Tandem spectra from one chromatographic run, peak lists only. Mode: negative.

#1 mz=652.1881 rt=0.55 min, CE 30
BEGIN PEAKS
1) pico m/z 96.959, int. 6
2) pico m/z 124.992, int. 100
3) pico m/z 644.485, int. 6
END PEAKS

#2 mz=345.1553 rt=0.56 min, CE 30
BEGIN PEAKS
1) pico m/z 61.989, int. 2
2) pico m/z 65.999, int. 35
3) pico m/z 68.013, int. 28
4) pico m/z 94.029, int. 9
5) pico m/z 95.023, int. 5
6) pico m/z 112.040, int. 69
7) pico m/z 138.056, int. 21
8) pico m/z 145.042, int. 3
9) pico m/z 147.989, int. 3
10) pico m/z 181.044, int. 2
11) pico m/z 191.082, int. 100
12) pico m/z 193.094, int. 3
13) pico m/z 203.090, int. 3
14) pico m/z 227.017, int. 2
15) pico m/z 272.108, int. 12
16) pico m/z 313.148, int. 21
END PEAKS

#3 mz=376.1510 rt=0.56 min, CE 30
BEGIN PEAKS
1) pico m/z 126.060, int. 100
END PEAKS

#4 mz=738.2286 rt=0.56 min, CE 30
BEGIN PEAKS
1) pico m/z 96.959, int. 6
2) pico m/z 124.991, int. 100
3) pico m/z 126.057, int. 14
END PEAKS

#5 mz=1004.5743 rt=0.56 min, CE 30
BEGIN PEAKS
1) pico m/z 65.999, int. 7
2) pico m/z 112.040, int. 7
3) pico m/z 958.538, int. 46
4) pico m/z 1004.576, int. 100
END PEAKS

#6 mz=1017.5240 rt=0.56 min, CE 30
BEGIN PEAKS
1) pico m/z 96.959, int. 1
2) pico m/z 124.991, int. 14
3) pico m/z 1017.531, int. 100
END PEAKS

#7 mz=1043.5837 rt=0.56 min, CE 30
BEGIN PEAKS
1) pico m/z 151.051, int. 85
2) pico m/z 918.539, int. 46
3) pico m/z 1017.532, int. 7
4) pico m/z 1043.586, int. 100
END PEAKS

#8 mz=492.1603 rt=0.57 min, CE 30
BEGIN PEAKS
1) pico m/z 112.039, int. 4
2) pico m/z 124.003, int. 3
3) pico m/z 124.040, int. 9
4) pico m/z 124.991, int. 10
5) pico m/z 138.055, int. 4
6) pico m/z 156.066, int. 29
7) pico m/z 170.044, int. 9
8) pico m/z 198.075, int. 3
9) pico m/z 221.032, int. 6
10) pico m/z 250.072, int. 100
11) pico m/z 296.114, int. 2
END PEAKS

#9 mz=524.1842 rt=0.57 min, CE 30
BEGIN PEAKS
1) pico m/z 112.040, int. 3
2) pico m/z 124.040, int. 15
3) pico m/z 124.991, int. 2
4) pico m/z 126.053, int. 2
5) pico m/z 155.070, int. 2
6) pico m/z 156.066, int. 100
7) pico m/z 180.031, int. 2
8) pico m/z 199.062, int. 10
9) pico m/z 210.039, int. 7
10) pico m/z 212.055, int. 6
11) pico m/z 222.076, int. 11
12) pico m/z 226.070, int. 8
13) pico m/z 399.140, int. 27
END PEAKS

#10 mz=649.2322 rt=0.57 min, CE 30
BEGIN PEAKS
1) pico m/z 156.066, int. 29
2) pico m/z 199.061, int. 3
3) pico m/z 210.039, int. 2
4) pico m/z 222.078, int. 4
5) pico m/z 399.140, int. 100
6) pico m/z 524.184, int. 17
END PEAKS

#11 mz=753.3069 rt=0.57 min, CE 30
BEGIN PEAKS
1) pico m/z 124.990, int. 4
2) pico m/z 126.055, int. 90
3) pico m/z 251.102, int. 100
4) pico m/z 376.149, int. 62
5) pico m/z 503.325, int. 6
END PEAKS

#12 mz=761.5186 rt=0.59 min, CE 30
BEGIN PEAKS
1) pico m/z 303.231, int. 23
2) pico m/z 448.280, int. 2
3) pico m/z 734.510, int. 100
4) pico m/z 761.521, int. 85
END PEAKS

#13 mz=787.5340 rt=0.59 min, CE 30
BEGIN PEAKS
1) pico m/z 301.216, int. 5
2) pico m/z 303.231, int. 14
3) pico m/z 734.515, int. 8
4) pico m/z 760.526, int. 90
5) pico m/z 761.521, int. 5
6) pico m/z 787.537, int. 100
END PEAKS

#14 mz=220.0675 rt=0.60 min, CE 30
BEGIN PEAKS
1) pico m/z 41.999, int. 100
2) pico m/z 50.005, int. 4
3) pico m/z 52.020, int. 14
4) pico m/z 65.999, int. 32
5) pico m/z 91.018, int. 2
6) pico m/z 95.024, int. 3
7) pico m/z 102.034, int. 21
8) pico m/z 118.029, int. 12
9) pico m/z 138.055, int. 19
10) pico m/z 146.025, int. 10
11) pico m/z 173.011, int. 2
12) pico m/z 174.018, int. 54
END PEAKS

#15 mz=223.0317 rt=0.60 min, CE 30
BEGIN PEAKS
1) pico m/z 41.999, int. 3
2) pico m/z 65.998, int. 100
3) pico m/z 74.991, int. 6
4) pico m/z 98.023, int. 3
5) pico m/z 112.040, int. 6
6) pico m/z 122.996, int. 2
7) pico m/z 124.005, int. 2
8) pico m/z 137.940, int. 3
9) pico m/z 149.012, int. 4
END PEAKS

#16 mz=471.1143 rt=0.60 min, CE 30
BEGIN PEAKS
1) pico m/z 96.960, int. 10
2) pico m/z 124.991, int. 100
END PEAKS

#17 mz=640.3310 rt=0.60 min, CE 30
BEGIN PEAKS
1) pico m/z 78.958, int. 3
2) pico m/z 124.991, int. 10
3) pico m/z 393.241, int. 100
4) pico m/z 421.267, int. 5
5) pico m/z 515.288, int. 96
6) pico m/z 640.335, int. 39
END PEAKS

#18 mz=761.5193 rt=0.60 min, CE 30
BEGIN PEAKS
1) pico m/z 303.231, int. 23
2) pico m/z 448.280, int. 2
3) pico m/z 734.513, int. 100
4) pico m/z 761.522, int. 89
END PEAKS

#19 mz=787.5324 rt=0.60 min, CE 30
BEGIN PEAKS
1) pico m/z 301.217, int. 6
2) pico m/z 303.232, int. 12
3) pico m/z 734.514, int. 6
4) pico m/z 760.529, int. 84
5) pico m/z 761.505, int. 2
6) pico m/z 761.533, int. 4
7) pico m/z 787.541, int. 100
END PEAKS

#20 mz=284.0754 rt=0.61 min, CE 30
BEGIN PEAKS
1) pico m/z 42.000, int. 66
2) pico m/z 44.998, int. 14
3) pico m/z 61.989, int. 10
4) pico m/z 66.000, int. 13
5) pico m/z 80.016, int. 8
6) pico m/z 95.014, int. 23
7) pico m/z 106.998, int. 8
8) pico m/z 108.008, int. 16
9) pico m/z 112.042, int. 16
10) pico m/z 118.028, int. 8
11) pico m/z 121.988, int. 21
12) pico m/z 123.007, int. 9
13) pico m/z 130.029, int. 26
14) pico m/z 137.012, int. 19
15) pico m/z 139.000, int. 13
16) pico m/z 146.024, int. 20
17) pico m/z 149.983, int. 13
18) pico m/z 150.021, int. 52
19) pico m/z 151.026, int. 10
20) pico m/z 167.031, int. 34
21) pico m/z 168.036, int. 60
22) pico m/z 174.020, int. 12
23) pico m/z 181.002, int. 9
24) pico m/z 181.047, int. 13
25) pico m/z 194.037, int. 12
26) pico m/z 195.013, int. 8
27) pico m/z 208.997, int. 100
28) pico m/z 227.202, int. 57
END PEAKS

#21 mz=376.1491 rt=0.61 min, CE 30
BEGIN PEAKS
1) pico m/z 126.056, int. 100
END PEAKS

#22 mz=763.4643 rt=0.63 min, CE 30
BEGIN PEAKS
1) pico m/z 476.315, int. 1
2) pico m/z 736.522, int. 3
3) pico m/z 763.466, int. 100
END PEAKS

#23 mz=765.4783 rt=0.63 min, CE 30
BEGIN PEAKS
1) pico m/z 763.459, int. 1
2) pico m/z 765.478, int. 100
END PEAKS

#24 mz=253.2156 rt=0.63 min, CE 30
BEGIN PEAKS
1) pico m/z 253.216, int. 100
END PEAKS

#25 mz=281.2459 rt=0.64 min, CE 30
BEGIN PEAKS
1) pico m/z 124.040, int. 1
2) pico m/z 281.246, int. 100
END PEAKS

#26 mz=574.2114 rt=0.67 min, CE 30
BEGIN PEAKS
1) pico m/z 61.988, int. 9
2) pico m/z 112.040, int. 2
3) pico m/z 126.056, int. 100
4) pico m/z 251.100, int. 35
5) pico m/z 275.193, int. 2
6) pico m/z 276.203, int. 3
7) pico m/z 277.213, int. 8
8) pico m/z 278.210, int. 5
9) pico m/z 278.222, int. 9
10) pico m/z 376.144, int. 9
END PEAKS

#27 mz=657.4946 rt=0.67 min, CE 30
BEGIN PEAKS
1) pico m/z 140.009, int. 1
2) pico m/z 657.497, int. 100
END PEAKS

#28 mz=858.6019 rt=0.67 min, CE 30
BEGIN PEAKS
1) pico m/z 255.228, int. 2
2) pico m/z 327.231, int. 22
3) pico m/z 739.509, int. 6
4) pico m/z 780.586, int. 6
5) pico m/z 784.573, int. 100
6) pico m/z 858.602, int. 19
END PEAKS

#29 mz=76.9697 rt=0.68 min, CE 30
BEGIN PEAKS
1) pico m/z 59.969, int. 100
2) pico m/z 76.970, int. 54
END PEAKS

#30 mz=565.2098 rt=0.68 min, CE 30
BEGIN PEAKS
1) pico m/z 126.055, int. 100
2) pico m/z 205.059, int. 2
3) pico m/z 222.077, int. 4
4) pico m/z 251.101, int. 28
5) pico m/z 376.146, int. 7
6) pico m/z 565.214, int. 3
END PEAKS

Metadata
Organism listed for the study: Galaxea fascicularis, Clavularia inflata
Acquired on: ABI Sciex 6600 TripleTOF
Material: whole coral holobiont
Method: HILIC, negative mode
Treatment: control (27 °C)
Time: 72 h
Sample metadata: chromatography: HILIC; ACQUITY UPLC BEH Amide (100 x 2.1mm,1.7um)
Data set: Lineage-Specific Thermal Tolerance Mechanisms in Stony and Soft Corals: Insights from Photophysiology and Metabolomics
